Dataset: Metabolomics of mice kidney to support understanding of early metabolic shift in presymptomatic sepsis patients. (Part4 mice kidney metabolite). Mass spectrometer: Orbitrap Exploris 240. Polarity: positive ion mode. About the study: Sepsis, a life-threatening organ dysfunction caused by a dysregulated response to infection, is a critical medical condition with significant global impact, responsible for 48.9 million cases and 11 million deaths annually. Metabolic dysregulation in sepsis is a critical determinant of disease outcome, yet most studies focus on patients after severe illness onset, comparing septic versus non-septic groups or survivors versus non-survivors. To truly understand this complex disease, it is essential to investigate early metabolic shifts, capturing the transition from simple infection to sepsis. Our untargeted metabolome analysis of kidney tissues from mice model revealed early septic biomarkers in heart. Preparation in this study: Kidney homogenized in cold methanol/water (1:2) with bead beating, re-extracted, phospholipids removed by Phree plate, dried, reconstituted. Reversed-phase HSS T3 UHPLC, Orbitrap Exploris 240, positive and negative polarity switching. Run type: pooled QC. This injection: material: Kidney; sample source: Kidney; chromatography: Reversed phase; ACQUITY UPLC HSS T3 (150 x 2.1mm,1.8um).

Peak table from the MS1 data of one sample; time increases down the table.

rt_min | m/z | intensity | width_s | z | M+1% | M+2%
6.48 | 477.271 | 3.0e5 | 3 | - | - | -
6.49 | 450.761 | 1.7e6 | 3 | 2 | 47 | -
6.49 | 573.817 | 1.3e6 | 3 | 2 | 54 | -
6.49 | 249.127 | 1.2e6 | 3 | - | - | -
6.49 | 267.168 | 1.2e6 | 3 | - | - | -
6.49 | 595.664 | 1.1e6 | 3 | 3 | 76 | -
6.49 | 676.682 | 1.1e6 | 3 | 3 | 114 | -
6.49 | 334.179 | 8.8e5 | 7 | - | - | -
6.49 | 430.262 | 8.6e5 | 3 | - | - | -
6.49 | 649.869 | 7.0e5 | 3 | 2 | 78 | -
6.49 | 117.070 | 6.6e5 | 4 | - | - | -
6.49 | 841.758 | 5.8e5 | 3 | - | - | -
6.49 | 842.093 | 4.1e5 | 3 | - | - | -
6.49 | 205.084 | 3.4e5 | 4 | - | - | -
6.49 | 625.844 | 3.1e5 | 5 | 2 | 67 | -
6.50 | 420.256 | 1.9e6 | 3 | - | - | -
6.50 | 839.004 | 5.3e5 | 3 | 2 | 96 | -
6.50 | 420.756 | 4.1e5 | 3 | - | - | -
6.50 | 356.161 | 2.3e5 | 7 | - | - | -
6.51 | 616.331 | 2.0e6 | 3 | 1 | 34 | -
6.51 | 492.818 | 1.9e6 | 3 | 2 | 53 | -
6.51 | 569.377 | 1.0e6 | 4 | - | - | -
6.51 | 683.854 | 9.7e5 | 3 | 2 | 77 | -
6.51 | 308.161 | 9.1e5 | 3 | - | - | -
6.51 | 373.281 | 7.9e5 | 3 | - | - | -
6.51 | 285.124 | 6.6e5 | 3 | - | - | -
6.51 | 782.149 | 6.1e5 | 2 | - | - | -
6.51 | 822.775 | 5.8e5 | 2 | 3 | 137 | -
6.51 | 317.147 | 5.7e5 | 6 | - | - | -
6.51 | 776.103 | 5.3e5 | 3 | 3 | 126 | -
6.51 | 726.764 | 5.0e5 | 3 | - | - | -
6.51 | 781.485 | 4.7e5 | 3 | - | - | -
6.51 | 489.310 | 4.2e5 | 3 | - | - | -
6.51 | 515.282 | 3.2e5 | 6 | - | - | -
6.51 | 544.313 | 3.0e5 | 3 | - | - | -
6.51 | 727.095 | 2.7e5 | 4 | - | - | -
6.51 | 638.343 | 2.5e5 | 3 | - | - | -
6.52 | 260.161 | 1.5e6 | 3 | - | - | -
6.52 | 533.349 | 1.3e6 | 2 | 2 | 50 | -
6.52 | 603.001 | 9.9e5 | 3 | 3 | 81 | -
